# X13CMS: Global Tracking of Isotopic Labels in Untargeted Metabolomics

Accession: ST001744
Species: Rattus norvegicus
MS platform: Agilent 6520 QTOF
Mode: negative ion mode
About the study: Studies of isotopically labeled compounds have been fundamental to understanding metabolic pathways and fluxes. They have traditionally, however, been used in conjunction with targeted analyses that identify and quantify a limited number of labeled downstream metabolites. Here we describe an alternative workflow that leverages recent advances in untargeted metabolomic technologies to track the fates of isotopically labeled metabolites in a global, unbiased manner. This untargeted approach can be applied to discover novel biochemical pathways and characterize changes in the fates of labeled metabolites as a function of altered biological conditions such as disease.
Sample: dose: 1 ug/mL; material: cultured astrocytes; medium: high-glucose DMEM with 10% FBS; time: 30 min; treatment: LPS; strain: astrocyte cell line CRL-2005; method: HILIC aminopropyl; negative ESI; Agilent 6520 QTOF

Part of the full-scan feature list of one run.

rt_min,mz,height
17.46,691.992,1.2e4
17.54,690.988,5.9e4
17.68,610.984,2.5e4
17.68,692.987,2.2e4
17.74,830.947,1.5e4
17.76,608.986,7.1e4
17.76,692.023,1.3e4
17.81,444.981,9.9e4
17.82,526.984,8.4e4
17.85,446.979,3.5e4
17.85,668.945,1.7e4
17.85,750.947,1.4e4
17.87,445.985,1.2e4
17.88,362.979,1.2e5
17.88,748.945,1.9e4
17.91,282.974,3.2e4
17.95,364.977,4.1e4
17.95,586.942,1.7e4
17.98,584.942,2.5e4
17.98,610.047,1.5e4
17.99,666.944,2.4e4
17.99,528.059,1.9e4
18.01,692.040,1.3e4
18.02,280.977,9.5e4
18.02,200.971,1.4e4
18.06,420.937,2.9e4
18.09,502.939,2.5e4
18.10,198.974,3.7e4
18.10,422.935,1.9e4
18.12,504.940,1.7e4
18.18,338.935,3.6e4
18.21,116.972,3.2e5
18.23,340.932,2.3e4
18.31,256.932,1.9e4
18.32,566.038,1.3e4
18.34,484.036,1.5e4
18.34,258.930,1.2e4
18.35,402.034,1.8e4
18.43,320.032,1.7e4
18.49,171.027,3.3e4
18.49,364.057,2.5e4
18.51,446.059,2.6e4
18.52,156.027,4.1e4
18.54,190.014,1.5e4
18.57,282.055,2.6e4
18.59,316.888,1.2e4
18.62,200.053,1.4e5
18.65,230.063,2.0e4
18.84,227.063,6.2e4
18.90,259.089,5.8e4
18.90,215.059,1.9e4
18.92,249.047,2.0e4
18.93,286.100,5.2e4
18.93,119.051,1.8e4
18.95,304.132,1.4e4
18.96,330.121,1.6e4
18.96,391.068,1.3e4
18.98,108.012,2.9e4
18.98,178.006,2.6e4
18.99,118.050,2.9e5
19.01,131.984,2.4e4
19.02,221.051,2.7e4
19.06,176.009,7.7e4
19.09,74.025,5.6e4
19.37,146.982,1.5e4
19.84,285.022,1.7e4
19.90,367.024,1.3e4
19.92,183.034,2.9e4
19.92,309.066,1.8e4
19.96,145.061,1.0e6
19.96,203.019,1.6e5
19.98,313.111,2.6e4
19.98,378.891,1.8e4
19.98,371.069,1.8e4
19.98,486.985,1.4e4
20.00,205.016,5.1e4
20.00,429.027,2.0e4
20.00,546.941,2.0e4
20.01,181.037,8.7e4
20.01,544.943,1.5e4
20.01,664.854,1.2e4
20.03,318.936,3.2e4
20.03,604.899,1.7e4
20.03,662.857,1.4e4
20.03,431.024,1.3e4
20.04,260.978,5.0e4
20.04,127.050,2.5e4
20.04,376.894,1.4e4
20.04,606.896,1.2e4
20.14,434.852,1.3e4
20.15,436.849,2.2e4
20.17,494.807,1.9e4
20.18,554.762,1.5e4
20.20,128.036,1.4e4
20.20,438.846,1.3e4
20.20,612.721,1.3e4
20.21,552.765,1.5e4
20.25,178.049,1.4e4
20.25,670.679,1.3e4
20.29,904.510,1.4e4
20.62,34.970,2.3e4
20.75,796.415,1.6e4
20.90,794.419,1.9e4
20.90,564.581,1.2e4
20.92,562.584,2.2e4
20.98,328.754,2.0e4
21.00,442.674,2.0e4
21.00,272.793,1.7e4
21.01,792.426,1.4e4
21.03,502.629,2.9e4
21.03,154.880,1.3e4
21.07,558.590,1.7e4
21.07,212.838,1.2e4
21.11,266.802,4.9e4
21.11,152.882,3.5e4
21.11,208.844,1.9e4
21.11,386.713,1.5e4
21.12,444.671,2.3e4
21.14,560.587,2.4e4
21.15,268.799,8.1e4
21.15,500.632,2.2e4
21.17,270.796,5.3e4
21.17,161.993,3.0e4
21.17,140.011,1.3e4
21.18,446.668,1.5e4
21.18,324.760,1.3e4
21.21,326.757,2.4e4
21.23,150.885,3.6e4
21.23,384.715,1.6e4
21.25,104.035,2.2e5
21.25,210.841,2.4e4
21.28,215.032,1.3e4
21.29,208.933,1.7e4
21.36,96.922,3.7e4
21.37,94.925,2.3e5
21.46,92.928,3.5e5
21.56,286.770,2.0e4
21.56,282.776,1.6e4
21.62,284.773,2.7e4
21.84,298.750,1.3e4
21.90,156.990,1.7e4
22.09,302.744,1.6e4
22.09,132.946,1.5e4
22.18,300.747,2.2e4
22.32,154.061,9.8e4
22.40,132.012,2.8e4
22.42,166.859,1.3e4
22.43,168.856,1.3e4
22.67,184.830,1.6e4
22.79,334.134,3.0e4
22.82,298.158,4.3e4
22.84,316.721,1.8e4
22.84,182.833,1.5e4
22.89,110.898,1.1e5
22.92,108.901,1.5e5
22.98,112.896,2.4e4
22.98,318.718,1.4e4
23.01,247.043,2.2e4
23.04,245.056,1.4e4
23.06,209.079,1.0e5
23.06,173.103,6.6e4
23.09,184.071,1.9e4
23.11,293.031,3.4e4
23.12,332.142,2.2e4
23.15,125.000,1.9e4
23.17,89.025,7.2e6
23.17,92.034,4.7e5
23.17,43.020,9.7e4
23.17,162.956,6.7e4
23.17,179.055,2.8e4
23.18,164.953,2.7e4
23.20,146.982,1.1e5
23.20,217.010,8.7e4
23.20,221.012,7.0e4
23.20,148.980,3.4e4
23.22,201.037,1.7e5
23.22,171.026,6.2e4
23.22,187.000,3.1e4
23.23,204.046,2.1e4
23.25,172.985,2.4e4
23.25,103.039,1.3e4
23.31,141.016,9.0e4
23.31,301.093,1.6e4
23.34,59.014,1.6e5
23.37,157.004,6.8e4
23.50,127.000,8.5e4
23.53,104.953,1.2e4
23.54,142.974,5.1e4
23.57,102.956,3.4e4
23.72,118.930,1.9e4
24.08,112.985,1.8e5
24.11,128.959,1.1e5
24.15,280.907,1.4e4
24.17,302.062,1.3e4
24.18,44.999,1.8e5
24.18,286.089,1.5e4
24.20,218.102,1.0e5
24.20,264.932,1.4e4
24.20,196.946,1.3e4
24.28,284.142,1.5e4
24.37,196.021,1.1e5
24.37,211.995,7.0e4
24.39,185.993,1.5e4
24.45,142.974,5.0e4
24.48,128.035,8.9e5
24.48,127.000,8.4e4
24.48,279.058,7.8e4
24.50,295.031,6.2e4
24.50,257.068,1.2e4
24.53,129.038,5.3e4
24.67,210.037,7.3e4
24.69,226.011,4.9e4
25.03,156.990,2.0e5
25.05,158.988,1.8e4
25.06,142.019,1.8e4
25.09,320.994,1.2e4
25.11,141.016,3.6e5
25.12,238.992,1.6e4
25.39,229.060,1.5e4
25.44,313.181,2.4e4
25.51,243.073,4.5e4
25.51,213.083,2.6e4
25.53,329.156,1.4e4
25.56,145.097,2.4e5
25.58,227.099,6.8e4
25.62,225.096,1.3e4
26.19,131.081,2.1e4
26.47,223.018,1.9e4
26.97,151.025,1.3e4
27.09,292.078,2.3e4
27.89,135.029,6.0e4
27.92,176.982,1.4e4
27.97,99.006,2.1e4
28.28,217.001,2.3e4
28.28,201.024,1.6e4
29.55,286.121,4.5e4
29.61,313.132,6.7e4
29.66,195.049,2.7e4
31.08,174.990,1.7e4
31.19,299.003,1.6e4
31.27,217.001,1.2e5
31.36,203.021,1.6e4
31.50,201.024,9.4e4
31.78,236.990,2.4e4
31.83,172.956,1.6e4
32.63,175.041,1.4e4
32.72,76.970,1.6e4
32.80,94.980,6.9e4
32.86,154.011,1.3e4
32.99,287.046,1.5e4
33.03,135.039,2.2e4
33.05,132.029,5.3e5
33.05,88.040,2.5e4
33.08,301.061,6.1e4
33.16,102.055,9.4e4
33.18,128.034,6.1e4
33.19,146.045,2.3e6
33.19,337.058,2.3e4
33.19,333.054,1.2e4
33.21,315.077,1.4e5
33.22,331.049,5.0e4
33.24,353.031,1.5e4
33.27,228.044,2.0e4
33.43,168.026,3.4e4
33.44,809.147,2.2e4
33.52,540.048,1.5e4
33.53,662.095,7.1e4
33.57,160.060,1.7e4
33.77,167.019,4.7e4
34.36,182.057,1.8e4
34.36,243.081,1.8e4
34.38,278.044,2.0e4
34.38,78.959,1.6e4
34.40,461.108,1.5e4
34.40,425.141,1.4e4
34.41,242.078,2.2e5
34.41,168.041,8.5e4
34.43,244.057,7.6e4
34.43,96.970,5.4e4
36.18,328.055,1.7e4
36.27,306.074,1.3e5
36.35,175.041,1.8e4
36.91,314.116,8.3e4
37.32,353.046,1.8e5
37.46,295.040,4.1e4
38.37,526.160,3.3e4
38.52,318.074,4.3e4
38.73,185.056,1.7e4
38.87,210.027,1.7e4
38.93,289.099,3.0e5
38.93,333.088,1.4e5
38.93,379.093,1.2e4
38.96,355.070,3.3e4
38.96,667.183,2.8e4
38.99,307.109,1.4e5
39.13,161.044,1.1e5
39.26,147.029,2.4e4
39.38,99.006,1.5e4
39.43,117.018,4.1e5
39.45,73.029,2.1e4
39.46,139.000,1.4e4
39.51,133.013,5.6e5
39.51,136.023,1.7e4
39.73,174.015,2.0e4
39.74,103.003,1.3e4
39.80,606.068,1.4e5
39.80,302.530,2.8e4
39.82,628.049,2.2e4
39.85,612.088,1.4e4
39.91,425.076,8.0e4
39.98,110.984,5.4e4
39.98,265.040,3.8e4
39.98,115.003,3.6e4
39.98,78.959,3.2e4
39.99,138.970,1.3e4
40.02,188.965,2.0e4
40.13,571.062,5.9e4
40.15,565.042,2.8e4
40.20,523.043,1.5e4
40.26,194.926,1.8e5
40.26,98.957,2.4e4
40.26,216.908,2.2e4
40.26,79.957,2.1e4
40.26,196.923,1.9e4
40.27,96.960,4.9e5
40.32,118.941,1.3e4
40.34,322.042,1.3e4
40.43,174.937,2.8e4
40.54,88.988,4.6e4
40.57,133.013,8.3e4
40.57,145.013,6.1e4
40.79,323.026,2.8e4
40.82,346.052,5.4e4
40.88,333.088,1.6e4
41.15,194.907,1.8e4
41.20,165.018,2.9e4
41.26,172.956,3.5e4
41.43,194.904,1.7e4
41.45,216.979,4.6e4
41.45,200.985,1.4e4
41.74,216.926,2.2e4
41.76,96.969,4.5e5
41.76,194.944,1.7e5
41.76,174.945,8.3e4
41.76,292.921,3.5e4
41.78,176.936,4.7e4
41.79,78.959,1.2e5
41.81,314.900,2.3e4
41.81,412.878,1.4e4
42.28,252.922,1.7e4
42.34,145.013,1.4e4
42.57,305.566,1.9e4
42.60,709.114,1.5e4
42.65,611.139,2.8e5
42.65,305.065,7.3e4
42.67,633.120,3.2e4
42.70,306.070,2.1e4
42.95,194.908,1.9e4
